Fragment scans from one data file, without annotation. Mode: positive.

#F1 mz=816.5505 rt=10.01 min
strong (>30%): 184.0735 816.5464
medium (5-30%): 185.0774
weak (<5%): 160.2040 160.8816 186.0773 341.3909 392.2496 445.3788 690.7874 695.0227 716.8693

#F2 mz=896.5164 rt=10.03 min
strong (>30%): 798.5402
medium (5-30%): 711.6212
weak (<5%): 74.9559 154.9471 192.1573 335.8652 454.7270 489.2077 547.5741

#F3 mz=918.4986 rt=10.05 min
strong (>30%): 798.5385
medium (5-30%): 788.8824 918.4896
weak (<5%): 154.0674 459.0220

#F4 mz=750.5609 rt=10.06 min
strong (>30%): 184.0735
medium (5-30%): 88.1122 185.0771 186.0778
weak (<5%): 86.0966

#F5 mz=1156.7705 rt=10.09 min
strong (>30%): 1156.7677
medium (5-30%): 345.2997 425.0197 575.7660 863.4410

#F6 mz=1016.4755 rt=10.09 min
strong (>30%): 798.5399
medium (5-30%): 137.0275 137.9398 157.8993 161.0723 322.0890 351.9230 650.2213 689.1019 898.0889 918.5040

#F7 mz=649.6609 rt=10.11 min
strong (>30%): 649.6598
medium (5-30%): 128.8829 166.1234 184.1343 242.2836 407.3955 518.8780 571.3767

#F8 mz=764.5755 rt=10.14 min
strong (>30%): 102.1279
medium (5-30%): 184.0736 262.2533
weak (<5%): 61.9077 86.0319 133.0843 177.1923 314.8687 366.6802 414.7786

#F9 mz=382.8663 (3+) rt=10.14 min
strong (>30%): 164.9301 266.8784 284.8889
medium (5-30%): 142.9483 262.9069
weak (<5%): 244.8964 346.8445 364.8544

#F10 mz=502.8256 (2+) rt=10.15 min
strong (>30%): 88.1123 284.8891 386.8374 404.8474
medium (5-30%): 164.9300 264.2686 266.8786 306.8719 368.8272
weak (<5%): 109.3186 116.3500 137.3215 146.5028 288.8603 409.4775 532.4412 536.6418 914.7148

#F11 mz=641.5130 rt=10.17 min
strong (>30%): 641.5100
medium (5-30%): 209.1462 229.8272 234.0503 280.2360 385.2600 506.4400 523.2753

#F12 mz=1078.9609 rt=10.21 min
strong (>30%): 648.6304
medium (5-30%): 264.2695 282.2785 300.2902 318.2989 496.9485 630.6168 648.7335 666.6359 845.0421
weak (<5%): 120.0347 134.1744 346.4233

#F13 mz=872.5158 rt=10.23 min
strong (>30%): 774.5401
weak (<5%): 92.9499 133.0218 245.7974 257.3194 687.6151 724.3350

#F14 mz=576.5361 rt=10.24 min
strong (>30%): 61.5165 64.7640 72.5612 75.1564 91.3752 92.4715 93.9446 105.6219 110.8016 111.6338 143.4595 455.6108
medium (5-30%): 55.3432

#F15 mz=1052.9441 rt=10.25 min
strong (>30%): 622.6131
medium (5-30%): 264.2691 282.2788 300.2896 640.6262
weak (<5%): 207.0479 348.3134 604.5984 749.1758

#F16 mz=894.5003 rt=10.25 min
strong (>30%): 184.0731 774.5382
medium (5-30%): 639.4636
weak (<5%): 81.9351 795.7097

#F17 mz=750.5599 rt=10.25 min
strong (>30%): 88.1122 184.0735
medium (5-30%): 185.0776
weak (<5%): 186.0777

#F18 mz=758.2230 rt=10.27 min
strong (>30%): 184.0733 299.0617 359.0285 415.0373
medium (5-30%): 73.0470 149.0454 167.0559 221.0851 225.0433 239.0953 281.0519 339.2913 340.2933 341.0190 355.0696 367.3224 368.3234 391.2814 429.0895 503.1077
weak (<5%): 78.0351 390.2794

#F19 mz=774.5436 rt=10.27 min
strong (>30%): 184.0735

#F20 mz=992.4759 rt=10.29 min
strong (>30%): 774.5411
medium (5-30%): 70.6147 108.2449 168.5553 894.4888

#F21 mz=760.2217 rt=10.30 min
strong (>30%): 184.0735
medium (5-30%): 299.0608 619.5651
weak (<5%): 301.0605

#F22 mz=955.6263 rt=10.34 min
strong (>30%): 652.6010 776.5909 835.6693
medium (5-30%): 70.8804 169.1782 466.4456 539.7325

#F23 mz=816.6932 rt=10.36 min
strong (>30%): 184.0735
medium (5-30%): 185.0770 186.0780
weak (<5%): 86.0965

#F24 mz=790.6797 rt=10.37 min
strong (>30%): 184.0735
medium (5-30%): 185.0771 186.0776

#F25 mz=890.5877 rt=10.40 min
strong (>30%): 803.5565
medium (5-30%): 84.9099 92.0975 414.4272 444.7268 463.2233 468.5607 785.1241 890.5772

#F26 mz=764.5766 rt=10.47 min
strong (>30%): 102.1279
medium (5-30%): 142.9486 220.7645 525.1766 622.5966
weak (<5%): 56.9322 305.0204 325.2815

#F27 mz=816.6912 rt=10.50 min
strong (>30%): 184.0735
weak (<5%): 185.0771

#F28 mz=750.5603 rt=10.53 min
strong (>30%): 88.1122
weak (<5%): 528.8039

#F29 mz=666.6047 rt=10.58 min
strong (>30%): 127.1613 129.9339 138.0769 172.8525 177.8134 279.7198

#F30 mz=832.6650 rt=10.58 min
strong (>30%): 832.6647
medium (5-30%): 184.0736
weak (<5%): 108.0648 112.0506 151.8626 155.9251 166.0243 252.1879 259.8591 408.7873

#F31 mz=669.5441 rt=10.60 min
strong (>30%): 669.5439
medium (5-30%): 171.9633 182.1111 526.6618

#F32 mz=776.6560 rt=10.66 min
strong (>30%): 184.0735
medium (5-30%): 635.5881
weak (<5%): 776.6516

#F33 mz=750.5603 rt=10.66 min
strong (>30%): 88.1122

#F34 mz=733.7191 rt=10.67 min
strong (>30%): 88.1122
medium (5-30%): 184.0736 342.3062 406.1604
weak (<5%): 53.9853 83.9377

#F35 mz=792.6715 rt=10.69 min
strong (>30%): 184.0732 264.2687
medium (5-30%): 185.0773 262.2533 363.3554 399.1765 402.0465 522.3801 547.2001 572.9994 612.6066
weak (<5%): 55.9915 224.9494

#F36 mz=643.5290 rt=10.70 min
strong (>30%): 643.5283
medium (5-30%): 95.9039 125.0389 176.1788 344.9785 401.6541 632.0767

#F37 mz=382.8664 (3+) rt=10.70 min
strong (>30%): 164.9302 266.8783 284.8890
medium (5-30%): 142.9483 244.8965 262.9067
weak (<5%): 346.8449 364.8552 382.8652

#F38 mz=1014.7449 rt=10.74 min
strong (>30%): 1014.7422
weak (<5%): 78.9442 150.9219 205.0762 224.9054 629.2521 663.8847 778.5681 940.4890 958.4675

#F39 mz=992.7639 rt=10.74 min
strong (>30%): 650.6466 668.6563
medium (5-30%): 104.8624 149.0315 205.8052 269.0217 282.2800 430.4036 433.6587 541.1373

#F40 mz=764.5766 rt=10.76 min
strong (>30%): 102.1279
medium (5-30%): 411.9600 477.4071 515.9984
weak (<5%): 74.9594 81.8816 237.9191 444.8397 469.6714

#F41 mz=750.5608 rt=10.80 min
strong (>30%): 88.1122
weak (<5%): 313.1828 358.9545

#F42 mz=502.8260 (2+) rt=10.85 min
strong (>30%): 88.1122 284.8893 386.8373 404.8480
medium (5-30%): 164.9304 266.8780 306.8702 368.8272
weak (<5%): 264.2686 304.7163 323.6863 374.7766 382.8650 659.5703 772.7135 844.2747

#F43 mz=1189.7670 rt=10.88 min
strong (>30%): 274.9695 339.2898 577.5198 613.2498 851.4849
weak (<5%): 256.9590 331.2913

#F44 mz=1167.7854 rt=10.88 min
strong (>30%): 339.2893 577.5194
medium (5-30%): 95.0857 265.2527
weak (<5%): 81.0701 97.1012 122.8999 125.1181 239.2358 578.5201 731.1873 1037.1019 1070.7961

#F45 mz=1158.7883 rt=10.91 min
strong (>30%): 1158.7854
weak (<5%): 95.3547 141.4276 197.7768 208.5903

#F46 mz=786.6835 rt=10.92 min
strong (>30%): 184.0734 606.6192
medium (5-30%): 284.2944 302.3055 340.3567 624.6273
weak (<5%): 75.0604 114.0671 241.9394 282.7144 284.2036 316.0883 522.7148 542.7352 598.4856 649.2628 780.0341

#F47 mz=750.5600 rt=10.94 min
strong (>30%): 88.1122

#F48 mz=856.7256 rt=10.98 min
strong (>30%): 184.0736 676.6581
medium (5-30%): 60.0448 282.2796 310.3104 328.3237 561.2338 634.4457 694.6694

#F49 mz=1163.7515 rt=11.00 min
strong (>30%): 587.2357
medium (5-30%): 145.9774 313.2764 398.0533 577.5196 960.5264 1146.0153

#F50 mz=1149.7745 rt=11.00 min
strong (>30%): 577.5193
medium (5-30%): 104.8730 577.4367
weak (<5%): 158.1423 158.8765 187.7967 474.3575 570.0713 1030.7179

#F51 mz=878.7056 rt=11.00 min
strong (>30%): 184.0735 878.7085
medium (5-30%): 93.0128 121.8427 204.8559 374.6894 611.2184 736.2930 752.7059

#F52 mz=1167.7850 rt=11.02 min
strong (>30%): 577.5197
medium (5-30%): 95.0857 339.2893 603.5355
weak (<5%): 81.0699 97.1014 109.1013 239.2372 265.2536 578.5193

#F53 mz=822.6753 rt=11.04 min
strong (>30%): 184.0735
weak (<5%): 197.8427 248.2765 459.8967

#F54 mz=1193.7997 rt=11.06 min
strong (>30%): 603.5352
medium (5-30%): 95.0857 265.2524 339.2898
weak (<5%): 109.1013

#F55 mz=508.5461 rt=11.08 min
strong (>30%): 508.5456
weak (<5%): 88.1122 212.7729 234.1507 266.8250 275.9414 367.3217 373.3237

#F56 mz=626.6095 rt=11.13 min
strong (>30%): 51.3130 51.6648 65.4760 67.1427 69.0462 80.4030 85.7952 134.2002 464.7858

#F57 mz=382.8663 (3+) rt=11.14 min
strong (>30%): 164.9302 266.8784 284.8890
medium (5-30%): 142.9482 244.8963 262.9070
weak (<5%): 346.8453 364.8558 382.8651

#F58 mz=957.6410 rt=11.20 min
strong (>30%): 654.6188 778.6103 837.6837
medium (5-30%): 86.0969 371.1833 693.5575 785.4230

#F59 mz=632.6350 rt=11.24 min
strong (>30%): 392.3887 614.6244 632.6407
medium (5-30%): 83.0857 264.2694 384.8750
weak (<5%): 54.9875 74.9786 109.1014

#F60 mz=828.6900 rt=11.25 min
strong (>30%): 184.0732 264.2697
medium (5-30%): 67.9236 96.0384 119.9721 171.2036 178.1478 292.9531 528.8013 540.5496 547.3294 630.6160 648.6248 649.8578 687.6063 818.1891

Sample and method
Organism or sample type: Homo sapiens
MS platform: Thermo Q Exactive Orbitrap
Sample: strain: LNCaP AI; material: LNCaP AI cells; extract: butanol-methanol (1:1); method: positive polarity, reversed-phase C18; chromatography: Reversed phase; Acquity CSH C18 (100 x 2.1mm, 1.7um)
Data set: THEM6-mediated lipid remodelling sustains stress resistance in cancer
